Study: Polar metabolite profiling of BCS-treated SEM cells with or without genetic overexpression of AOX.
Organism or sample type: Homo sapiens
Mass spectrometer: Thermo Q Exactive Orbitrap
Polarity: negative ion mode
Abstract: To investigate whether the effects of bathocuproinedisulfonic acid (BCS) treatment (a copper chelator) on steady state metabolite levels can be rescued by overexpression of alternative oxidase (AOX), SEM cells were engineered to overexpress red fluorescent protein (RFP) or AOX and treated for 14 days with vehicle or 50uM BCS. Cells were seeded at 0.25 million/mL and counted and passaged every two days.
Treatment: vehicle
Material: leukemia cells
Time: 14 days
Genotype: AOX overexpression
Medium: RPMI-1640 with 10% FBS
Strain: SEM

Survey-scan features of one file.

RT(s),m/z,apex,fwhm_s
485,175.025,3.0e6,6
486,394.965,5.1e7,3
486,364.991,5.2e6,3
486,306.985,4.7e6,3
486,257.981,3.4e6,3
486,335.021,2.2e6,6
489,335.042,2.1e7,11
489,334.047,5.5e6,9
491,163.025,8.0e7,12
491,307.048,2.3e7,9
491,103.004,1.9e7,11
491,306.051,5.5e6,8
491,337.058,5.4e6,7
491,355.052,5.3e6,13
493,165.040,2.2e7,9
493,87.009,1.9e6,9
494,135.030,8.8e7,9
494,279.053,3.1e7,6
494,278.056,7.9e6,6
494,309.063,5.8e6,7
494,327.057,4.6e6,8
494,89.024,1.4e6,39
496,173.009,8.9e6,29
496,96.970,4.1e6,7
497,245.043,4.1e6,8
497,142.999,9.4e6,18
497,320.998,4.6e6,9
497,226.012,2.2e6,24
497,98.967,1.7e6,15
499,226.996,3.7e7,16
499,208.986,6.0e6,24
499,99.009,4.7e6,16
499,71.014,1.6e6,7
500,214.996,3.0e6,10
501,394.965,1.9e7,3
501,306.985,1.6e6,3
502,161.009,2.3e6,10
503,145.014,2.4e8,10
503,115.003,6.6e6,10
503,180.991,2.2e6,10
